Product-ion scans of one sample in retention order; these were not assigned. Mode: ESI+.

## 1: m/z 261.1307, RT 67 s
very strong (above 50% of base peak) at m/z 261.1295.
strong (15-50%) at m/z 149.0113,131.0024.
medium (4-15%) at m/z 175.1199,167.0241,110.0716.

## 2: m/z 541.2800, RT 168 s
very strong (above 50% of base peak) at m/z 187.1443.
strong (15-50%) at m/z 258.1447,257.1590,159.1134,136.0749.
medium (4-15%) at m/z 502.2963,481.1679,480.1749,435.1535,388.2507,366.1238,279.0970,278.1120,275.1737,251.0985,243.1342,233.0919,215.1396,203.0653,201.0868,200.1381,188.1468,147.1133,143.1184,142.1212,137.0802,130.0863,129.1040,101.0694,86.0977,84.0819.
weak (below 4%) at m/z 452.1803,393.1424,305.1889,228.1360,175.0715.

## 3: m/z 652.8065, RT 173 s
very strong (above 50% of base peak) at m/z 652.8087,129.1019.
strong (15-50%) at m/z 544.2092,344.1265,276.1539,258.1406,244.1297,226.1168,213.0878,147.1118,84.0826.
medium (4-15%) at m/z 589.3318,545.2009,530.7751,518.2836,516.2116,447.1563,415.1655,387.1710,373.1780,355.1565,318.1150,314.1776,256.0911,247.0715,240.1325,227.0685,215.1440,209.0959,203.0868,201.0904,130.0974,130.0515,104.0556,102.0560,86.0991.

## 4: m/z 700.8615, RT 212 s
very strong (above 50% of base peak) at m/z 229.1558.
strong (15-50%) at m/z 197.1249,183.1474,136.0786,120.0784.

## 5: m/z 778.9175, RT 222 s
very strong (above 50% of base peak) at m/z 403.1824,385.1712,298.1390.
strong (15-50%) at m/z 603.2997,498.2522,487.2938,477.7714,386.1794,367.1640,355.1564,316.1501,288.1554,270.1456,203.0669,201.1235,175.1190,175.0704,173.1268,86.0960.
medium (4-15%) at m/z 778.9138,729.4484,728.4456,621.3448,600.3851,521.7877,521.2817,499.2562,478.2675,472.1979,471.2508,416.2620,404.1867,356.1645,300.1552,299.1445,120.0819.

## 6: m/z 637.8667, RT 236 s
very strong (above 50% of base peak) at m/z 542.2504,537.2394,536.2357,227.1750.
strong (15-50%) at m/z 538.2407,326.2430,199.1807.
medium (4-15%) at m/z 590.3076,556.2563,555.2466,554.2496,543.2572,540.2369,539.2393,524.2424,522.2479,520.2678,518.2234,506.2324,502.2615,500.2203,344.1821,285.1518,256.1434,228.1791,214.1178,213.1589,200.1828,199.1416,186.1228,175.1186,171.1489,159.0918,148.0019,136.0749,86.0973.

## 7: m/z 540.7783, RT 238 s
very strong (above 50% of base peak) at m/z 538.2963,148.0034.
strong (15-50%) at m/z 538.7970.
medium (4-15%) at m/z 502.2567,485.2435,484.2526,395.2526,262.1176,149.0095,136.0730,121.0840,120.0807,86.0973.

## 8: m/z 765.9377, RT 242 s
very strong (above 50% of base peak) at m/z 737.4696,261.1599,233.1651.
strong (15-50%) at m/z 765.9424,738.4781,374.2431,262.1620,120.0809.
medium (4-15%) at m/z 636.3627,635.8577,542.3487,541.3466,534.2573,524.3166,509.3187,488.7792,428.2637,421.1748,411.2336,405.2119,375.2457,369.2332,354.2118,339.1146,303.1681,292.1281,277.1557,258.1121,249.1573,234.1674,230.1132,181.0967,180.1003,169.1310,136.0769,86.0949.

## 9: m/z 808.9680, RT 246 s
very strong (above 50% of base peak) at m/z 773.8470,344.1455,245.0766.
strong (15-50%) at m/z 774.3521,773.3428,719.3683,411.2264,345.1507,310.2144,298.1408,249.1221,247.1446,221.1282,219.1487,217.0802,215.1373,187.1458,120.0812.
medium (4-15%) at m/z 774.8403,654.3478,570.3094,457.2314,439.2169,361.1914,348.1909,328.2241,326.1347,280.1305,227.0660,222.1333,213.1586,204.1343,201.1246,185.1626,175.1178,173.1273.

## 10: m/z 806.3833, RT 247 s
very strong (above 50% of base peak) at m/z 344.1423,245.0746.
strong (15-50%) at m/z 774.3451,773.8428,773.3438,719.3625,457.2287,361.1856,326.1310,298.1381,262.1186,249.1238,247.1424,219.1472,217.0811,215.1383,187.1438,120.0795.
medium (4-15%) at m/z 775.3379,653.3484,650.2722,593.2512,439.2216,345.1455,328.2258,316.1511,310.2090,284.1618,227.1743,227.0674,221.1250,213.1635,199.1827,175.1182,86.0974,72.0810.

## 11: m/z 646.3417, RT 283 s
very strong (above 50% of base peak) at m/z 215.1384.
medium (4-15%) at m/z 573.2675,536.2262,460.1882,444.2214,408.1667,389.1483,328.2239,278.1210,277.1188,260.1060,258.1071,245.1282,216.1418,185.1273,175.0884,104.0543,86.0987.

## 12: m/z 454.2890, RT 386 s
very strong (above 50% of base peak) at m/z 313.2738.
strong (15-50%) at m/z 314.2772,282.2789.
medium (4-15%) at m/z 239.2388,155.0094.
weak (below 4%) at m/z 393.2351,315.2807,283.2831,257.2497,173.0206,109.1022,98.9834,95.0872.

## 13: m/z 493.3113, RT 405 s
very strong (above 50% of base peak) at m/z 493.3138.
medium (4-15%) at m/z 447.2525,401.1602,340.2873,195.0011,155.0069.

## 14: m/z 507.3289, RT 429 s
very strong (above 50% of base peak) at m/z 507.3302.
medium (4-15%) at m/z 381.1851,335.1892,317.1791.

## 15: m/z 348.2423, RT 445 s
very strong (above 50% of base peak) at m/z 329.1989,311.1899.
strong (15-50%) at m/z 312.1926,293.1777,223.0500,149.0121,131.0007,112.0281.
medium (4-15%) at m/z 330.2036,167.0229,135.1139,121.1009,95.0866.
weak (below 4%) at m/z 331.2047,315.1860,313.1956,294.1827,237.2204,230.1356,193.1180,153.0069,109.1021,107.0867,81.0722.

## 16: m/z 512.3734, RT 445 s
very strong (above 50% of base peak) at m/z 348.2417,329.1996,311.1890,230.1350.
strong (15-50%) at m/z 348.7438,293.1786,223.0486,112.0284.
medium (4-15%) at m/z 385.2259,367.2155,349.2450,330.2070,312.1929,311.2621,237.2223,193.1175,167.0222,149.0111,135.1146,131.0019,121.1025,121.0332.
weak (below 4%) at m/z 368.2203,312.2598,294.1820,239.1383,232.1329,231.1367,219.2095,109.1017,97.1020,95.0869,93.0693.

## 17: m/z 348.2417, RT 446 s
very strong (above 50% of base peak) at m/z 329.1998,311.1888.
strong (15-50%) at m/z 312.1922,293.1780,223.0483,167.0218,149.0121,130.9997.
medium (4-15%) at m/z 330.2073,230.1353,149.1312,116.9866,112.0285,93.0196,69.0732.

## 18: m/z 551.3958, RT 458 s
very strong (above 50% of base peak) at m/z 374.7590,374.2576,337.2047.
strong (15-50%) at m/z 243.1426,206.1240,197.1194,149.0115.
medium (4-15%) at m/z 393.2310,375.2604,355.2146,338.2076,337.2728,319.1945,263.2361,167.0219,131.0010.
weak (below 4%) at m/z 376.2552,375.7617,339.2120,320.1965,264.2396,245.2252,137.1314,123.1174,109.1003,95.0862,81.0704.

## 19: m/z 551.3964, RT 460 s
very strong (above 50% of base peak) at m/z 374.7596,374.2577,337.2046.
strong (15-50%) at m/z 338.2076,206.1241,197.1193,149.0118,131.0011.
medium (4-15%) at m/z 393.2329,375.2613,355.2151,337.2748,319.1947,263.2370,243.1427,167.0218,109.1011.
weak (below 4%) at m/z 375.7578,339.2122,320.1974,264.2388,245.2257,223.0486,161.1310,123.1176,112.0294,95.0857,81.0702.

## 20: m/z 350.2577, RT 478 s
very strong (above 50% of base peak) at m/z 331.2146,313.2060.
strong (15-50%) at m/z 332.2157,295.1935,223.0475,167.0241,149.0110,131.0018,112.0291.
medium (4-15%) at m/z 333.2157,314.2080,95.0870,81.0705.

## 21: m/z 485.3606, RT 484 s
very strong (above 50% of base peak) at m/z 485.3595.
medium (4-15%) at m/z 321.2773.
weak (below 4%) at m/z 337.2031,322.2820.

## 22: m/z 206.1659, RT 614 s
very strong (above 50% of base peak) at m/z 191.1430.
medium (4-15%) at m/z 192.1469,175.1115,164.1149,163.1093,147.0768.

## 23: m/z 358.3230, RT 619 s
very strong (above 50% of base peak) at m/z 219.1742.
medium (4-15%) at m/z 344.3069,343.3002,273.2216,220.1777,203.1426,161.0955,115.9656.
weak (below 4%) at m/z 217.1526,205.1605.

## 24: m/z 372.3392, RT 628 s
very strong (above 50% of base peak) at m/z 233.1900.
strong (15-50%) at m/z 217.1580.
medium (4-15%) at m/z 234.1941,232.1884,177.1268.

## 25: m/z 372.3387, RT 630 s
very strong (above 50% of base peak) at m/z 233.1900.
strong (15-50%) at m/z 234.1929,217.1595.
medium (4-15%) at m/z 151.9909.

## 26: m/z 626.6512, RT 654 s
very strong (above 50% of base peak) at m/z 624.0333,623.0333.
strong (15-50%) at m/z 190.9011.
medium (4-15%) at m/z 625.0352,622.0377,542.0064,541.0063,478.9995,394.9672,353.9542,208.9102.
weak (below 4%) at m/z 191.8992.

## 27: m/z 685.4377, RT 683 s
very strong (above 50% of base peak) at m/z 685.4364.
weak (below 4%) at m/z 190.9011.

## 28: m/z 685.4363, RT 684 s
very strong (above 50% of base peak) at m/z 685.4351.
weak (below 4%) at m/z 190.9003.

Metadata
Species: Mus musculus
Instrument: impact
Study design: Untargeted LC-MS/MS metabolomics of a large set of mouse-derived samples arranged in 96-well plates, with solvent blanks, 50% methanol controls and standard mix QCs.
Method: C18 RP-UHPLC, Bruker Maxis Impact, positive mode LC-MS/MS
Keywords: GNPS, Metabolomics, mus musculus
